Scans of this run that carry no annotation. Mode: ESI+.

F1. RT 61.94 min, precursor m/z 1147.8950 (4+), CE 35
<mzs>1334.678 961.499 876.704 926.186 1370.401 1419.958 1369.721 962.222 1419.315 1469.545 827.027 1525.677 1468.853 770.435 905.233 912.261 1609.662 771.058 952.931 714.078 761.752 867.703 1357.951 1582.171 1673.472 622.715 869.586 827.744 686.555 938.314 1137.141 677.719 812.949 897.156 1137.743 848.886</mzs>
<intensities>100 33 32 29 22 22 20 17 15 15 14 13 9 7 6 5 5 4 4 4 4 3 3 3 3 3 3 3 3 2 2 2 2 2 2 2</intensities>

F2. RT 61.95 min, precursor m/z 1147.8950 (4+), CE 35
<mzs>1334.291 961.554 876.595 1419.385 1369.896 926.029 827.135 1468.819 820.026 1525.365 862.604 770.527 799.809 1357.843 1095.319 1160.092 1673.473 916.753 1582.143 774.418 1370.962 1609.511 922.757 809.034 985.488 761.689 1002.958 938.345 926.842 1122.774 1129.621 715.143 867.640 877.362 994.362 677.514</mzs>
<intensities>100 88 51 50 48 37 26 16 15 10 9 9 9 8 6 6 5 4 4 4 4 4 3 3 3 3 3 3 3 3 3 3 3 3 3 2</intensities>

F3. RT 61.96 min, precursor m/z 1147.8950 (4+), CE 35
<mzs>1334.716 1370.551 1419.738 962.235 961.554 876.676 1335.537 1469.592 827.170 926.613 1420.511 926.004 1525.758 770.419 1369.772 1468.853 1609.982 904.884 938.315 686.638 1673.805 771.112 1526.493 912.062 1137.502 1333.994 912.701 761.732 714.185 622.672 1301.763 1609.377 877.583 870.239 818.340 1357.861</mzs>
<intensities>100 43 42 39 38 36 33 27 24 22 21 20 14 13 12 9 7 7 6 6 6 5 5 5 5 4 4 4 4 4 4 4 4 4 3 3</intensities>

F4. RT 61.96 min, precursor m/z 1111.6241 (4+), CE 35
<mzs>1519.489 1518.858 1520.104 705.156 648.651 1013.086 1364.289 1365.083 1013.840 706.127 696.263 1408.871 1051.183 1409.869 592.135 860.237 640.053 1410.852 1576.575 1575.949 649.697 859.507 1575.294 737.369 1296.883 1295.640 691.312 1487.294 697.187 1414.170 583.353 1488.145 1551.615 1521.191 1365.962 639.442</mzs>
<intensities>100 86 71 61 23 22 15 14 13 12 10 9 9 8 8 7 6 5 5 5 4 4 4 3 3 3 3 3 3 2 2 2 2 2 2 2</intensities>

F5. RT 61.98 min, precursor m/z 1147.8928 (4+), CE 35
<mzs>1334.665 961.790 1419.738 926.171 1370.446 876.752 1469.317 827.122 1369.757 905.131 770.520 1609.587 1525.561 912.263 1419.128 1673.955 1420.618 686.585 1357.846 952.788 867.660 713.900 818.344 622.732 1526.306 938.140 813.159 1137.616 869.687 1582.648 819.980 762.720 938.833 994.939 761.496 820.701</mzs>
<intensities>100 55 39 38 35 30 24 17 14 9 7 7 7 6 5 5 5 4 4 4 4 4 4 4 4 4 3 3 2 2 2 2 2 2 2 2</intensities>

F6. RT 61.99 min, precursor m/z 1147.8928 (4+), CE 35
<mzs>1334.311 961.656 1419.524 925.927 1468.909 1369.827 826.973 1525.623 876.545 770.585 686.540 1373.262 1019.895 819.668 952.472 1084.663 1111.427 625.394 712.140 714.100 1357.932 1638.944 1452.494 783.433 938.117 1581.865 896.231 1137.335 658.568 763.623 1340.503 803.859 1272.907 811.133 867.348 1592.818</mzs>
<intensities>100 61 51 30 28 24 19 13 12 11 10 9 9 8 7 6 6 6 5 5 5 5 5 5 5 4 4 4 4 4 4 4 4 4 4 3</intensities>

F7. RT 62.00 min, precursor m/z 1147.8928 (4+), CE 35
<mzs>1334.669 961.600 876.766 1370.620 1419.705 926.266 1335.513 962.236 1369.791 827.255 1469.180 1420.638 1525.679 770.587 1469.950 1526.597 912.731 686.687 938.336 1610.570 818.166 869.634 905.020 1609.705 911.895 905.800 622.764 1358.450 877.615 1582.360 1674.193 952.994 1137.927 761.396 867.855 828.154</mzs>
<intensities>100 44 38 35 34 33 31 27 19 18 18 15 12 11 10 7 6 5 4 4 4 4 4 4 3 3 3 3 3 3 3 3 3 3 3 3</intensities>

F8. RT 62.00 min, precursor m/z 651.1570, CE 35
<mzs>271.064 519.213 565.201 433.151 475.235 403.192 501.106 633.157</mzs>
<intensities>100 62 6 5 3 2 2 1</intensities>

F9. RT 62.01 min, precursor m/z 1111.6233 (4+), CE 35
<mzs>1519.249 1520.078 705.242 648.665 1013.130 1013.858 1364.705 1518.422 706.152 860.011 1575.730 1365.461 696.239 1409.899 592.112 1408.845 649.664 639.698 1576.787 1050.878 1364.002 697.132 1051.679 1410.854 1487.374 1295.833 535.641 737.272 1069.642 1296.772 1188.399 1521.420 1487.986 1414.311 1486.729 583.648</mzs>
<intensities>100 68 38 17 14 10 10 9 8 7 6 6 6 5 5 5 4 4 4 4 3 3 3 2 2 2 2 2 1 1 1 1 1 1 1 1</intensities>

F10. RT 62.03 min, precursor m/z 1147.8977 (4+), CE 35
<mzs>1334.386 1468.899 926.103 827.058 1369.836 961.645 1419.334 876.495 1609.307 770.591 1034.890 813.034 841.395 686.639 1673.680 904.856 1525.425 971.724 917.050 1020.479 1433.670 1610.378 856.747 1210.413 1396.911 1410.756 938.047 705.113 1349.639 1582.329 804.709 1325.827 869.599 1130.078 1122.607 1054.953</mzs>
<intensities>100 60 50 49 48 41 40 31 20 14 11 8 8 7 7 6 6 6 6 5 5 5 4 4 4 4 4 4 4 4 4 3 3 3 3 3</intensities>

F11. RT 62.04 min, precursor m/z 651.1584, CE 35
<mzs>271.066 519.218 565.189 433.269 475.170 403.237 633.292 501.250 607.177</mzs>
<intensities>100 69 7 4 3 2 2 1 1</intensities>

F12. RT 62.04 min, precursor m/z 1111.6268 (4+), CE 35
<mzs>1081.541 807.283 1518.573 1011.585 1035.922 1094.826 1091.355</mzs>
<intensities>100 79 75 55 47 43 39</intensities>

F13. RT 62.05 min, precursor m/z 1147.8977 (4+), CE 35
<mzs>1335.018 1370.192 962.175 926.302 1419.696 1334.296 961.516 1469.634 876.452 877.200 1420.529 1371.072 826.912 827.588 770.634 1526.069 912.174 1335.986 905.242 1468.834 1609.968 686.654 868.126 1674.221 927.220 1525.371 938.383 714.079 622.405 820.105 1526.967 1137.274 1582.367 862.309 761.692 917.318</mzs>
<intensities>100 41 39 36 33 30 30 26 19 15 15 14 14 13 12 11 8 7 6 6 6 5 4 4 4 4 3 3 3 3 3 3 3 3 2 2</intensities>

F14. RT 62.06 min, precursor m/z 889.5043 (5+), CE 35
<mzs>1013.129 705.021 648.540 1050.680 1012.500 592.047 737.172 1045.267 988.916 991.311 1364.246 696.003 639.514 793.469 1087.996 1015.556 673.180 859.685 1007.629 691.216 1014.422 1408.681 794.180 907.577 1563.522 1094.774 1051.647 696.797 823.528 582.889 1033.595 519.275 1126.180 706.033 1149.824 1365.009</mzs>
<intensities>100 50 22 15 13 8 8 7 6 5 4 4 4 4 3 3 3 3 3 3 3 2 2 2 2 2 2 2 2 2 1 1 1 1 1 1</intensities>

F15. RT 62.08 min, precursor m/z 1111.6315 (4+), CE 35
<mzs>1518.718 704.969 648.441 1012.878 859.742 1364.485 695.967 998.743 705.833 1518.047 1050.507 1363.733 1519.675 1631.995 1486.471 499.706 1408.864 583.153 1510.332 1574.913 845.639 720.577 1469.706 1018.385 590.935 628.532 1520.592 989.157 1550.014 707.266 1413.431 454.093 1814.253 1976.632 609.116 1812.938</mzs>
<intensities>100 39 7 7 5 5 4 3 3 3 3 3 3 2 2 2 2 2 2 2 2 2 1 1 1 1 1 1 1 1 1 1 1 1 1 1</intensities>

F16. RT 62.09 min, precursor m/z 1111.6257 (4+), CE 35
<mzs>1518.995 1518.357 704.935 1012.784 648.572 1363.965 1408.745 591.907 1575.118 705.613 859.413 950.599 1050.573 1409.866 695.982 696.841 1575.816 639.444 1520.091 737.005 583.307 1631.442 1295.851 647.446 1013.390 1014.035 640.579 1364.800 1083.068 989.083 1183.446 998.702 1035.533 1414.026 909.633 1182.594</mzs>
<intensities>100 67 34 32 17 14 11 10 9 8 7 6 6 6 5 4 3 3 3 3 2 2 2 2 2 2 2 2 2 2 2 2 2 2 2 2</intensities>

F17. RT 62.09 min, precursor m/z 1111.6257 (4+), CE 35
<mzs>1093.845 851.143</mzs>
<intensities>100 42</intensities>

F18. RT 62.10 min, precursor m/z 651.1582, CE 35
<mzs>271.069 519.149 565.198 433.196 475.123 403.190 501.244 633.367</mzs>
<intensities>100 66 8 5 3 3 1 1</intensities>

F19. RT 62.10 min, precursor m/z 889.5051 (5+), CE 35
<mzs>1013.020 705.065 648.548 1050.672 737.185 793.706 1088.354 991.500 1045.302 696.301 591.825 1014.393 953.836 1364.133 1150.065 673.323 639.487 989.299 907.431 706.056 871.473 988.637 759.961 535.378 592.577 1408.830 697.047 909.819 1060.635 1051.771 1519.043 649.586 1223.872 1007.068 947.482 998.525</mzs>
<intensities>100 51 20 18 12 7 7 5 5 5 4 4 4 4 3 3 3 3 2 2 2 2 2 2 2 2 2 1 1 1 1 1 1 1 1 1</intensities>

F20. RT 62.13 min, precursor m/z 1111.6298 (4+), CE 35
<mzs>1518.688 704.920 1012.837 1364.201 648.342 1408.855 705.649 695.906 1519.904 696.597 591.746 1575.586 1050.460 1315.965 639.547 649.430 1013.681 634.719 1182.714 1409.852 612.889 998.732 1631.787 1069.348 669.583 1137.690 988.670 1093.644 560.600 592.372 682.497 1470.569 652.448 1295.584 859.624 1178.848</mzs>
<intensities>100 31 18 13 11 8 7 4 4 4 3 3 3 2 2 2 2 2 2 2 2 2 1 1 1 1 1 1 1 1 1 1 1 1 1 1</intensities>

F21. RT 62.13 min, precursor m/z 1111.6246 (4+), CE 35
<mzs>1518.849 705.093 1012.985 648.566 1364.232 696.364 1575.352 1408.773 1518.134 1050.995 859.655 983.479 1409.862 989.498 639.570 591.875 1520.359 950.521 687.445 821.591 592.648 535.480 569.321 1295.778 534.375 810.177 1551.048 697.064 1280.288</mzs>
<intensities>100 26 15 14 5 5 5 4 4 4 3 3 3 2 2 2 2 2 2 2 1 1 1 1 1 1 1 1 1</intensities>

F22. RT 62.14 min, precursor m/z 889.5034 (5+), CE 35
<mzs>1013.202 705.080 648.597 1050.770 1012.572 737.217 988.888 793.743 1045.418 696.138 639.615 991.427 1364.235 673.204 706.057 592.019 1007.475 947.667 583.043 1094.923 1125.773 785.944 859.859 953.522 1408.743 1088.663 989.774 850.202 535.664 1014.668 1518.524 690.956 862.606 1016.931 574.916 823.526</mzs>
<intensities>100 59 27 23 23 14 10 8 8 7 6 6 6 6 5 5 5 4 3 3 3 3 3 3 3 3 3 3 2 2 2 2 2 2 2 2</intensities>

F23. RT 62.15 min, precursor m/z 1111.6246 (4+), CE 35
<mzs>1519.607 705.701 1013.484 648.682 704.921 1365.048 1518.392 1364.265 1409.852 1575.712 592.058 696.248 859.877 1408.869 1576.556 1051.528 1050.862 649.497 1410.885 639.740 1012.723 737.346 1487.759 1296.759 860.792 1414.367</mzs>
<intensities>100 18 14 10 10 7 5 4 4 4 4 3 3 3 3 2 2 2 2 2 1 1 1 1 1 1</intensities>

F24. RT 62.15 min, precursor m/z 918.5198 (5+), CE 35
<mzs>938.147 961.974 1334.661 890.052 761.336 994.931 827.097 856.643 867.550 980.483 979.683 1035.541 771.487 1073.496 1017.160 770.381 704.918 946.427 818.591 938.766 1193.677 876.494 952.507 705.790 877.151 959.916 680.332 850.645 686.375 1117.002 648.991 1254.653 926.607 973.900 714.280 726.041</mzs>
<intensities>100 98 77 72 69 67 66 63 62 55 54 54 52 50 42 37 34 33 31 28 27 27 26 25 24 23 22 22 21 21 21 20 20 20 20 19</intensities>

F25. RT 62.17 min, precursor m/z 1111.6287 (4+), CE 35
<mzs>1518.715 704.952 1364.118 648.372 1012.800 1408.740 1050.622 592.010 705.605 1487.013 639.585 988.781 1550.781 850.592 1413.692 1470.399 859.616 1014.657 1409.789 695.958 555.043 1316.650 1088.131 612.735 1688.648 1724.089 624.948 568.745 1295.760 1171.628 941.324 1182.761 684.265 868.557 517.457 1519.845</mzs>
<intensities>100 22 17 15 11 5 5 4 4 4 4 3 3 3 3 2 2 2 2 2 2 2 2 2 2 2 2 2 2 2 2 2 2 1 1 1</intensities>

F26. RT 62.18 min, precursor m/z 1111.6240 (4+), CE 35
<mzs>1519.057 705.021 1518.330 648.513 1013.194 1012.577 1408.801 1363.665 859.669 1364.411 1409.898 1050.677 1575.242 696.193 691.011 1469.888 591.978 1413.650 1295.937 753.480 639.447 810.057 640.377 1520.500 705.988 649.432 708.060 547.773 687.669 635.063 1486.349 673.694 1631.254 1188.000 860.360 1541.424</mzs>
<intensities>100 39 32 18 13 10 10 9 9 9 6 6 5 5 5 4 4 4 3 3 3 2 2 2 2 2 2 2 2 2 2 1 1 1 1 1</intensities>

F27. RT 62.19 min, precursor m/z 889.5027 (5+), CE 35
<mzs>1012.884 704.888 705.513 648.347 691.105 1050.697 1087.977 988.791 737.247 859.482 1045.295 1095.233 1013.955 729.330 1007.255 649.043 871.932 840.699 554.799 1015.799 1408.699 728.697 477.935 803.532 563.227 991.496 673.198 1179.093 696.344 1051.386 794.231 526.603 411.334 472.389 686.479 1255.537</mzs>
<intensities>100 64 29 16 16 14 14 11 11 10 9 9 8 8 8 7 7 6 6 6 6 5 5 5 5 5 5 5 5 4 4 4 4 4 4 4</intensities>

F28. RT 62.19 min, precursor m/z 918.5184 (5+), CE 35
<mzs>961.563 938.192 817.733 827.197 867.694 1073.363 994.611 686.571 890.175 1334.469 622.579 926.121 1137.294 876.551 761.665 979.942 1056.978 793.575 946.575 769.991 1043.500 705.097 1011.707 680.680 940.918 611.897 952.369 903.709 975.274 1540.624 1328.286 988.363 831.264 815.573 962.421 1054.928</mzs>
<intensities>100 58 58 50 49 48 41 37 37 35 33 31 31 28 28 25 24 23 21 19 18 17 17 16 15 14 13 12 12 12 11 11 11 11 11 10</intensities>

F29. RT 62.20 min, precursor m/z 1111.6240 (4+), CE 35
<mzs>1519.252 1520.086 705.260 1013.533 648.660 1365.130 706.164 1364.306 1408.855 1518.461 859.882 592.057 696.364 1575.780 1409.898 1576.757 860.589 1410.866 640.361 649.497 1051.401 1050.793 1487.408 737.307 639.529 583.235 1012.730 1296.858 1295.862 1183.793 810.811 1414.273 697.212 1366.090 673.377 535.579</mzs>
<intensities>100 64 39 24 15 11 9 8 7 7 6 6 6 5 5 3 3 3 3 3 2 2 2 2 2 2 2 2 2 1 1 1 1 1 1 1</intensities>

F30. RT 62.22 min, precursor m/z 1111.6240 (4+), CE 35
<mzs>1518.385 704.901 648.633 1413.610 682.196 1013.022 1067.857 673.646 1295.920 1408.493 705.868 1575.587 729.499 977.595 1519.059 877.463 914.475 1486.879 1717.812 593.077 1401.234</mzs>
<intensities>100 52 17 14 13 12 12 11 10 9 9 9 8 8 8 7 7 7 6 5 4</intensities>

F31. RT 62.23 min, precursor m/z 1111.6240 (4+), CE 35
<mzs>1519.818 1518.799 705.143 1013.420 1364.684 649.019 706.051 1409.843 648.264 1365.431 1408.814 859.698 1575.723 1576.777 1050.925 1012.806 695.981 592.130 1014.270 860.616 1364.003 639.752 1487.785 1410.914 1487.040 1295.689 696.669 1470.872 737.310 1551.768 738.189 1521.201 1413.959 1411.885 535.458</mzs>
<intensities>100 55 27 14 10 9 9 7 6 6 6 5 5 5 4 4 4 3 3 3 3 3 3 2 2 2 2 1 1 1 1 1 1 1 1</intensities>

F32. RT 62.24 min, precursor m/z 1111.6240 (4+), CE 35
<mzs>1519.259 1520.052 705.188 648.674 1013.767 1013.054 1365.068 706.240 1518.418 1364.279 1409.924 859.862 1575.866 1408.893 1051.089 592.156 696.759 640.216 649.639 860.613 695.969 1576.892 1414.271 1410.797 583.179 639.353 1487.449 737.327 1470.651 1296.874 1069.525 673.357 1486.812 1295.730 691.100 1182.739</mzs>
<intensities>100 55 33 16 13 12 10 8 8 7 6 6 6 6 5 5 4 4 4 2 2 2 2 2 2 2 2 1 1 1 1 1 1 1 1 1</intensities>

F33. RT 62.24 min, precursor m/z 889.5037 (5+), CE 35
<mzs>1012.766 705.185 648.559 1050.413 1013.731 871.173 737.234 793.646 988.822 1094.783 1363.798 1087.696 1036.016 673.566 1027.919 1205.547 519.166 1364.470 991.659 671.196 695.660 646.942 384.238 1125.825 619.336 591.993 602.365 738.439 690.703 697.124 625.592 806.523 953.698 662.518 672.933 1011.061</mzs>
<intensities>100 77 24 21 21 20 16 10 10 9 9 7 7 7 6 6 6 6 6 6 6 6 6 5 5 5 5 5 5 4 4 4 4 4 4 4</intensities>

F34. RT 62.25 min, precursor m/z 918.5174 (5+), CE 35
<mzs>946.968 962.333 867.507 1334.531 938.018 1073.340 1017.631 876.594 686.597 994.852 952.484 938.619 1055.401 761.408 946.337 818.106 1525.774 848.427 1193.928 1036.073 868.143 890.298 743.030 979.564 896.372 980.593 956.480 1335.423 986.470 875.608 1018.439 1295.670 903.421 1137.777 1012.206 725.985</mzs>
<intensities>100 96 84 82 81 79 73 68 63 62 50 47 46 45 34 33 32 31 31 30 30 28 28 26 23 23 22 21 20 20 20 19 19 19 18 17</intensities>

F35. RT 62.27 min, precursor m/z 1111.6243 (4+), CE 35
<mzs>1518.397 705.018 648.475 1364.028 803.123 736.971 639.242 1408.719 690.810 947.325 686.767 410.424 1415.454 949.527 797.082 859.977 1012.565</mzs>
<intensities>100 31 14 13 7 7 7 6 6 5 5 5 4 3 3 3 3</intensities>

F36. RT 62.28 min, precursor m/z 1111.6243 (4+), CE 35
<mzs>1519.662 1518.770 705.116 1013.053 1520.496 648.545 1364.141 1365.031 705.950 1409.687 1408.763 1013.838 1575.670 696.089 591.991 860.236 1410.915 1576.700 640.034 1050.696 1486.615 1487.625 649.543 1051.468 1414.229 1295.800 736.984 1521.517 639.400 1188.446 859.465 583.214 1296.714 1551.530 647.419 697.211</mzs>
<intensities>100 78 38 21 14 14 11 11 7 7 6 6 6 5 5 4 3 3 3 3 3 2 2 2 2 2 2 2 2 2 2 2 2 1 1 1</intensities>

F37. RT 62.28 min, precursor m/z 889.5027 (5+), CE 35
<mzs>1012.931 704.906 648.342 1050.497 705.549 737.039 696.036 793.844 672.931 591.958 649.183 1088.324 1007.025 988.721 1363.759 1364.487 639.417 535.462 1125.955 1408.906 1012.305 859.457 1014.009 1045.089 907.898 737.814 991.378 1007.744 1060.429 1223.549 907.064 1033.666 1014.948 1087.431 1091.634 953.666</mzs>
<intensities>100 41 21 20 11 11 7 6 6 6 6 6 5 5 5 4 4 3 3 3 3 3 3 3 2 2 2 2 2 2 2 2 2 2 2 2</intensities>

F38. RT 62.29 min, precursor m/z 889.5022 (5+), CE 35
<mzs>1012.746 704.984 648.519 1045.479 988.623 591.976 1013.804 737.431 1364.272 794.086 874.524 774.535 907.226 1450.664 1014.548 953.429 850.411 1087.958 785.781 1469.970 573.908 541.409 1050.210 724.277 568.493 1060.876 519.356 647.303 639.381 663.940 1016.297 1073.894 1374.047 871.029 853.464 474.977</mzs>
<intensities>100 52 22 12 11 9 9 8 7 6 5 5 5 5 4 4 4 3 3 3 3 3 3 3 2 2 2 2 2 2 2 2 2 2 2 2</intensities>

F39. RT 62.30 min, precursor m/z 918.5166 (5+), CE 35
<mzs>867.613 980.042 962.001 938.343 1137.479 856.643 705.244 761.907 890.500 994.810 1334.943 926.039 1017.434 770.449 818.094 889.884 686.727 876.911 961.330 946.918 1044.322 1035.860 1334.297 884.747 1018.111 820.336 897.784 713.966 1335.559 1296.181 826.815 1074.273 876.265 1553.967 648.292 1185.652</mzs>
<intensities>100 91 82 81 80 78 59 57 56 53 53 50 50 47 44 43 41 40 39 36 34 32 30 30 28 28 27 27 26 24 23 22 21 21 20 20</intensities>

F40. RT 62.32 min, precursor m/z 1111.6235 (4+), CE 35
<mzs>1518.675 1050.309 704.852 1164.959 1469.974 1013.706 1012.667 639.491 739.376 648.529 943.729 1054.722 987.606 1295.425 1018.017 1153.715 1023.014 620.792 1363.675</mzs>
<intensities>100 33 15 14 13 12 11 10 10 9 8 8 7 7 6 6 6 6 5</intensities>

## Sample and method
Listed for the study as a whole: Petroselinum crispum, blank sample
Instrument: LTQ-FT (Thermo Fisher Scientific)
Run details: tissue: shoot; cultivar: Paramount; treatment: cultivation shelf grown; organism: Petroselinum crispum
Data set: LC-MS analysis of parsley
